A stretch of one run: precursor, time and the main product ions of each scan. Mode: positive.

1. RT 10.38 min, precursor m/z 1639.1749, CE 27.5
mz;RelativeIntensity
146.982;31
146.992;7
163.081;6
172.481;7
172.605;8
184.074;61
300.326;7
340.815;7
401.579;9
570.524;22
673.518;100
674.525;13
694.522;15
746.070;9
797.511;42
856.589;30
857.588;11
1545.202;11

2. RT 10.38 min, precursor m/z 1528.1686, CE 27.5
mz;RelativeIntensity
146.982;5
184.074;100
573.487;4

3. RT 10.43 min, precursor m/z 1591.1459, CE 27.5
mz;RelativeIntensity
146.982;85
184.074;23
198.089;12
551.505;26
552.511;12
573.486;47
574.491;16
651.537;8
673.519;100
674.523;63
697.482;29
698.485;13
756.552;29
757.562;14
797.511;35
798.514;24
856.581;21
857.588;17

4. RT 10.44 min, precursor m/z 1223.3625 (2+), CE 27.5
mz;RelativeIntensity
198.089;4
199.250;4
376.951;4
407.688;4
513.243;5
573.489;18
645.651;5
651.537;8
673.520;100
674.526;28
697.477;23
753.593;5
756.552;22
757.557;5
797.512;43
798.512;9
856.586;42
857.590;8

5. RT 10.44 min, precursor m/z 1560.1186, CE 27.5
mz;RelativeIntensity
146.982;7
184.074;100
185.077;7
734.585;4
782.571;3

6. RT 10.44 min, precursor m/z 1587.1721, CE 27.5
mz;RelativeIntensity
125.000;3
146.982;15
184.074;100
185.078;5
198.089;4
570.524;14
599.509;5
673.523;9
674.514;3
694.517;14
753.598;4
856.588;4

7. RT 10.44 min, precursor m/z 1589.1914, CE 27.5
mz;RelativeIntensity
146.982;38
184.074;100
185.078;8
564.215;9
570.525;26
571.528;11
573.487;18
599.509;9
653.331;8
673.518;30
674.530;14
694.519;14
753.593;11
756.545;9
797.511;16
856.574;11
1167.390;9
1270.340;10

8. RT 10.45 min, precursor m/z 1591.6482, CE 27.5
mz;RelativeIntensity
146.982;100
184.074;38
198.090;13
551.508;22
552.510;17
573.488;56
574.490;33
599.504;15
673.518;76
674.522;73
697.480;33
698.482;21
756.556;31
757.557;21
797.511;35
798.514;27
856.587;19
857.589;22

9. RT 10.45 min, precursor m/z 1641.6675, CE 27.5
mz;RelativeIntensity
146.982;65
180.071;11
184.074;71
241.717;14
241.896;11
534.430;16
673.514;100
674.527;29
675.527;21
682.314;15
756.555;22
782.574;21
797.525;31
799.523;17
840.354;16
857.584;17
1007.144;17
1301.529;19

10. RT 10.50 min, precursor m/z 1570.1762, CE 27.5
mz;RelativeIntensity
184.074;100

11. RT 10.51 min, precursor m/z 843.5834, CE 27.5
mz;RelativeIntensity
91.954;100
146.984;24
227.062;19
773.826;22

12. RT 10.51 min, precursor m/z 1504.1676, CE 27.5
mz;RelativeIntensity
184.074;100

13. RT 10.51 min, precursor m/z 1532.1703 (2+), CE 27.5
mz;RelativeIntensity
478.332;12
504.348;27
577.522;27
578.527;14
599.502;52
600.510;31
723.495;61
724.499;31
757.559;7
760.588;59
761.588;20
771.613;6
772.598;12
782.569;100
783.570;64
784.578;12
1151.866;8
1532.161;12

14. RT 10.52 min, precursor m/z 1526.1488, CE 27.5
mz;RelativeIntensity
146.983;17
184.074;100
185.078;16
186.078;8
244.887;5
285.028;5
356.313;5
525.404;5
599.502;8
707.499;8
723.498;7
782.559;7
822.110;6

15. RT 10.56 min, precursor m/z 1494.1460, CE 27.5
mz;RelativeIntensity
184.074;100

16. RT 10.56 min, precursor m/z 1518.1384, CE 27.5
mz;RelativeIntensity
125.000;4
146.982;19
184.074;100
198.089;4
573.487;4
599.501;7
600.501;5
782.562;5
783.565;5

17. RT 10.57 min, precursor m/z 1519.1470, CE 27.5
mz;RelativeIntensity
184.074;100
198.090;3
760.585;3

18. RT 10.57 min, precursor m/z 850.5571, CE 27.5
mz;RelativeIntensity
65.033;5
86.097;40
91.950;41
91.956;8
131.041;5
146.982;100
184.074;59
185.078;14
186.078;9
247.030;6
341.942;7
577.520;26
596.356;6
599.503;65
723.496;37
782.563;20

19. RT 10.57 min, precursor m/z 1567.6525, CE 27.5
mz;RelativeIntensity
146.982;39
184.074;100
198.090;6
240.240;6
326.709;6
330.162;6
572.657;6
577.522;18
599.501;48
600.504;14
625.517;7
649.523;16
723.489;28
773.524;8
782.568;31
870.294;8
940.659;8
1114.970;7

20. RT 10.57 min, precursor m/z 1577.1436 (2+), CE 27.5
mz;RelativeIntensity
260.765;5
290.272;5
290.783;8
577.523;25
599.502;71
600.511;17
713.547;7
723.497;55
724.500;27
782.569;100
783.575;46
2268.358;8
2577.824;8

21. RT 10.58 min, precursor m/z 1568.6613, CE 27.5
mz;RelativeIntensity
146.982;20
184.074;100
198.089;4
577.517;8
599.501;16
600.507;7
625.523;6
649.526;3
673.520;4
723.496;11
724.502;3
782.570;14
783.583;3
808.586;4

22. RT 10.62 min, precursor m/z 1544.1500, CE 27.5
mz;RelativeIntensity
146.982;100
147.985;4
184.074;46
198.090;11
467.254;7
577.521;28
578.524;28
579.526;9
599.503;76
600.506;78
601.509;25
723.496;42
724.500;46
725.502;22
782.569;43
783.572;52
784.576;23

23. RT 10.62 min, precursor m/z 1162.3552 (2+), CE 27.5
mz;RelativeIntensity
467.256;3
577.520;32
578.526;8
599.503;100
600.505;27
723.496;76
724.500;23
782.569;92
783.572;30

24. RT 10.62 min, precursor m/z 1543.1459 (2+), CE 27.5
mz;RelativeIntensity
467.256;3
577.521;21
578.523;12
599.503;75
600.506;40
723.496;71
724.500;40
782.570;100
783.573;71
784.567;4
1543.157;5

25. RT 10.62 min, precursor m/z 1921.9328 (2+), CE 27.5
mz;RelativeIntensity
577.521;16
578.524;4
599.503;54
600.506;15
723.496;54
724.499;16
774.603;4
782.569;100
783.573;32
1542.146;7
1543.150;5

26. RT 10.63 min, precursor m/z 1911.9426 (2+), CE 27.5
mz;RelativeIntensity
504.346;3
577.522;12
578.527;3
599.503;46
600.506;13
723.496;55
724.499;19
760.588;34
761.592;11
774.603;7
782.570;100
783.572;38
784.581;6
1520.183;7
1521.161;6
1542.140;8
1543.137;6

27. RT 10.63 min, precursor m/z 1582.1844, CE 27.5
mz;RelativeIntensity
146.982;3
184.074;100

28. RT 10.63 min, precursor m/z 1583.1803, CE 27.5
mz;RelativeIntensity
184.074;100
185.077;6
198.090;3

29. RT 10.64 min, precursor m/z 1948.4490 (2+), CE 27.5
mz;RelativeIntensity
577.518;18
578.530;6
599.502;69
600.507;26
649.515;16
723.494;62
724.504;22
725.504;6
773.516;11
782.570;100
783.567;42
784.577;7
808.588;6
832.584;16
833.593;7
1542.145;6
1601.988;6
2581.443;6

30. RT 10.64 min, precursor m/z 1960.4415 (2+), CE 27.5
mz;RelativeIntensity
577.522;21
578.529;7
599.504;69
600.508;21
673.519;23
674.519;10
723.496;69
724.503;28
725.502;6
782.570;100
783.573;47
784.583;9
797.511;14
856.586;22
857.583;8
1542.146;5
1823.468;5
2318.889;5

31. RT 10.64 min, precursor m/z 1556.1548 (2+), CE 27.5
mz;RelativeIntensity
400.553;5
577.521;26
578.525;12
599.503;82
600.506;30
625.519;32
626.522;10
640.840;5
723.496;71
724.502;28
749.515;19
750.511;7
782.570;100
783.571;47
808.587;25
809.592;15
1569.500;6
2211.445;7

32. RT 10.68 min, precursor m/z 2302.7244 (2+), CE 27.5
mz;RelativeIntensity
577.521;11
599.502;46
600.507;9
723.495;51
724.499;10
774.610;4
782.570;100
783.573;23
1542.152;10
1543.154;6

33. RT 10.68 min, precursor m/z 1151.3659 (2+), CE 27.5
mz;RelativeIntensity
184.074;100
190.103;6
226.610;7
391.623;8
488.402;10
599.505;24
600.511;13
723.499;25
724.500;10
760.582;12
782.568;19
783.568;13

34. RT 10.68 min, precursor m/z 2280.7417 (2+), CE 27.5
mz;RelativeIntensity
339.456;5
599.505;11
723.498;8
730.138;7
758.562;7
760.588;100
761.596;18
774.612;10
782.568;16
783.571;10
1520.175;15
1521.165;12
2116.637;9
2398.890;9

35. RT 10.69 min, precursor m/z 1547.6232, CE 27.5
mz;RelativeIntensity
184.074;100
185.077;7

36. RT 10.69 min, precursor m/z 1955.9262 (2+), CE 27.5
mz;RelativeIntensity
340.106;4
504.355;5
577.519;16
578.523;6
599.503;47
600.503;17
723.496;60
724.502;13
782.570;100
783.575;31
904.546;4
1043.424;4
1542.164;9
1543.126;7
2084.844;5
2268.125;5

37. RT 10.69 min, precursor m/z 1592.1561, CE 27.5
mz;RelativeIntensity
146.982;54
184.074;13
198.089;7
467.255;4
577.521;26
599.503;63
627.538;7
649.519;100
650.527;3
723.497;38
773.511;42
782.569;34
832.586;27
962.146;3
1124.765;3
1587.732;3

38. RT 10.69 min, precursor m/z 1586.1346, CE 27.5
mz;RelativeIntensity
146.982;11
184.074;100
198.091;4
244.859;4
577.522;6
599.503;6
663.563;6
760.576;7
782.572;7

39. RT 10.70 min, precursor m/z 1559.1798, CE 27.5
mz;RelativeIntensity
146.982;8
184.074;100
185.077;11
194.373;3
305.862;3
458.684;4
500.987;4
583.933;4
599.506;10
600.506;5
723.507;4
888.326;4
947.656;4

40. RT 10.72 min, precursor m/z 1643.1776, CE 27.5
mz;RelativeIntensity
146.982;25
184.074;3
198.089;5
341.304;7
489.241;4
627.539;9
628.542;3
649.519;100
650.522;55
773.512;38
774.514;22
832.586;28
833.589;18

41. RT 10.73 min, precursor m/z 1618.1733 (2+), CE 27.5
mz;RelativeIntensity
577.526;4
599.503;17
603.539;4
625.517;19
627.538;9
649.519;100
650.523;27
723.499;15
724.496;5
749.513;16
773.513;54
774.514;20
782.572;18
783.577;8
808.585;20
832.586;71
833.587;22
1973.970;3

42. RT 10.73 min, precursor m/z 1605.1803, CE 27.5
mz;RelativeIntensity
184.074;100
185.077;6
649.520;6
773.514;4
832.585;3

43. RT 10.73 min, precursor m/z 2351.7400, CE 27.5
mz;RelativeIntensity
184.074;100
187.033;18
194.183;17
281.054;24
445.053;23
489.059;22
507.610;25
577.520;30
599.510;37
649.532;55
665.444;27
667.498;26
782.568;36
1035.284;32
1366.468;29
1605.794;33

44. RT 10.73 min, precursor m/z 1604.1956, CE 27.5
mz;RelativeIntensity
125.000;3
184.074;100

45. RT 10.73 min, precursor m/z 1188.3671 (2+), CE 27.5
mz;RelativeIntensity
184.074;40
208.065;38
237.767;35
451.627;40
599.500;100
600.519;53
636.489;64
649.520;88
724.507;68
782.568;83
1298.820;57
2182.814;66

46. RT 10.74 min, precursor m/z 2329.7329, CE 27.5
mz;RelativeIntensity
174.834;12
184.074;100
227.892;12
245.903;14
255.332;12
262.609;12
607.860;17
822.292;21
987.226;18
1035.795;18

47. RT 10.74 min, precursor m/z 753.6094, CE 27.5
mz;RelativeIntensity
86.097;4
91.949;10
91.956;4
184.074;100

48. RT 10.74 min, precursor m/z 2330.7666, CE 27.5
mz;RelativeIntensity
184.074;100
546.770;8
760.592;13
865.978;8

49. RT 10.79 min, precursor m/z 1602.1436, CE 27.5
mz;RelativeIntensity
125.000;3
184.074;100
810.604;4

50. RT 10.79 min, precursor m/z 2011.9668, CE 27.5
mz;RelativeIntensity
146.982;7
184.074;100
198.090;6
599.507;5
649.519;35
650.521;8
773.510;15
810.608;5
832.584;14
833.593;5

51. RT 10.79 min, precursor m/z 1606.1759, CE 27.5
mz;RelativeIntensity
125.000;3
184.074;100
185.078;8
649.522;4

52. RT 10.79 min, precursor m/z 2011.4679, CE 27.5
mz;RelativeIntensity
146.982;9
184.074;100
198.089;8
599.495;3
627.539;5
645.921;3
649.518;40
650.521;8
773.513;20
782.572;6
810.597;6
832.586;18
833.596;7
1136.969;3
1653.408;4

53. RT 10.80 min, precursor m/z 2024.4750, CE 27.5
mz;RelativeIntensity
146.982;7
184.074;100
198.090;4
649.517;28
650.523;15
651.528;4
773.512;12
774.514;9
810.603;10
832.583;14
833.603;4

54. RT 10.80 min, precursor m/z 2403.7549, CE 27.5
mz;RelativeIntensity
184.074;100
185.018;8
190.926;7
249.972;11
599.504;23
649.517;90
650.525;36
773.515;47
774.508;17
782.570;13
783.569;15
832.585;33
958.324;15
1099.762;13
1110.293;12
2294.026;16

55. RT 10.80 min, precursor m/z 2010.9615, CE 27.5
mz;RelativeIntensity
139.226;4
146.982;12
162.350;4
181.586;4
184.074;100
193.346;4
197.702;5
198.089;5
258.117;6
283.765;5
311.302;5
649.517;45
650.529;9
773.516;18
832.582;13
1195.640;8

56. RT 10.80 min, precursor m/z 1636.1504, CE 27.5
mz;RelativeIntensity
125.197;6
135.529;6
141.397;7
184.074;100
277.900;9
319.260;11
650.524;14
836.412;13
859.391;12

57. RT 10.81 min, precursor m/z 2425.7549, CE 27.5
mz;RelativeIntensity
184.074;100
185.077;7
198.089;8
265.388;4
274.722;4
394.200;5
438.293;5
526.332;7
649.516;7
773.513;7
884.951;7
1154.744;6
1270.090;7
1439.125;7

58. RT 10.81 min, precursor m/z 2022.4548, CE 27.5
mz;RelativeIntensity
146.982;19
155.615;6
184.074;52
190.805;7
198.089;8
206.149;6
261.434;8
425.007;9
599.504;10
610.859;10
627.536;12
649.517;100
650.523;16
723.496;15
773.513;36
832.584;39
857.675;10

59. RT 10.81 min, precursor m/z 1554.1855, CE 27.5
mz;RelativeIntensity
123.368;4
125.000;7
132.956;4
135.788;5
184.074;100
208.265;5
210.100;7
733.815;9

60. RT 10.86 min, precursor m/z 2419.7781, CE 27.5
mz;RelativeIntensity
184.074;100
185.077;5
649.523;3
810.602;8

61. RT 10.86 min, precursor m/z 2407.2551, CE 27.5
mz;RelativeIntensity
184.074;100
185.078;5
810.599;6
811.608;3

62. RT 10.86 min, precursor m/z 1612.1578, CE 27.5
mz;RelativeIntensity
125.000;4
184.074;100
185.077;4

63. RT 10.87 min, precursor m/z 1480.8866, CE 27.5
mz;RelativeIntensity
126.055;28
138.056;21
138.162;13
186.076;52
197.122;14
204.087;100
262.254;31
264.269;54
290.088;16
355.995;13
773.509;15
1086.833;15
1286.634;15

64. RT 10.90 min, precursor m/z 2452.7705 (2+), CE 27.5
mz;RelativeIntensity
341.305;3
627.535;6
649.519;94
650.522;21
773.512;65
774.516;16
824.619;5
832.585;100
833.589;25
1642.188;8
1643.178;5

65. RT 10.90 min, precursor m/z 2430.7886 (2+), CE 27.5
mz;RelativeIntensity
649.520;16
650.522;12
651.527;3
773.510;13
774.520;8
810.603;100
811.607;23
824.620;6
832.587;18
833.588;11
834.598;3
1620.205;20
1621.197;11

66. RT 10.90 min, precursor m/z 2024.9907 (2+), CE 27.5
mz;RelativeIntensity
649.518;8
650.523;5
773.514;4
774.519;3
810.603;100
811.606;33
812.607;4
824.617;6
832.587;7
833.585;5
1620.201;17
1621.201;14
1622.171;4

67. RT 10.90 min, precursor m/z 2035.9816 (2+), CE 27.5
mz;RelativeIntensity
627.534;7
649.519;100
650.522;30
651.526;4
773.511;73
774.515;23
810.603;38
811.604;15
824.619;6
832.585;98
833.588;35
834.592;5
1620.206;7
1621.210;4
1642.174;6
1643.193;5

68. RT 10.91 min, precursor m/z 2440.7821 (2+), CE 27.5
mz;RelativeIntensity
627.537;6
649.519;79
650.523;30
651.521;6
773.511;61
774.514;23
775.519;5
808.584;6
810.604;31
811.606;13
824.616;8
832.586;100
833.588;45
834.594;8
1620.210;7
1621.176;6
1642.194;10
1643.184;8

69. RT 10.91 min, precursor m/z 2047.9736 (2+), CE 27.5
mz;RelativeIntensity
341.306;4
627.538;7
649.519;100
650.522;25
773.512;60
774.515;18
832.585;82
833.588;27
1642.182;5
1643.184;3

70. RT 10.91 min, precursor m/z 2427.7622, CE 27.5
mz;RelativeIntensity
184.074;38
198.089;10
599.506;10
600.506;4
627.533;6
649.518;100
649.623;7
650.522;28
723.493;6
773.512;39
774.521;11
782.570;9
783.580;4
832.586;45
833.598;14
946.431;4
1700.768;4
2284.648;4

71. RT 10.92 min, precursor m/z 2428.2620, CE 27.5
mz;RelativeIntensity
184.074;31
198.090;13
577.524;5
599.504;10
627.540;7
649.519;100
650.521;35
651.521;4
723.495;6
773.512;42
774.515;15
782.575;11
803.796;3
832.585;45
833.593;17

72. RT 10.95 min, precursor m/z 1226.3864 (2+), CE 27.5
mz;RelativeIntensity
184.074;100
627.542;6
649.518;50
650.524;17
773.513;23
774.521;8
810.600;12
832.585;27
833.587;9

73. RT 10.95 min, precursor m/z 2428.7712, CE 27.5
mz;RelativeIntensity
184.074;16
198.090;10
341.307;5
577.520;4
599.506;9
627.538;6
649.519;100
650.522;41
651.526;5
723.497;7
773.511;44
774.515;19
775.520;5
782.570;7
783.579;5
832.585;42
833.590;20
834.590;4

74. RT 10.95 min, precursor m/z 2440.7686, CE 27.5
mz;RelativeIntensity
184.074;88
185.076;5
198.089;11
489.239;5
625.522;10
627.539;8
649.518;100
650.525;24
749.508;5
773.510;48
774.520;11
808.591;8
810.602;6
811.603;5
832.585;63
832.736;5
833.588;13
2298.721;4

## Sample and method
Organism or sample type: Mus musculus
Acquired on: Thermo Q Exactive Orbitrap
Medium: high-fat diet
Material: blood plasma
Treatment: dimethyl fumarate
Run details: diet: HFD
Data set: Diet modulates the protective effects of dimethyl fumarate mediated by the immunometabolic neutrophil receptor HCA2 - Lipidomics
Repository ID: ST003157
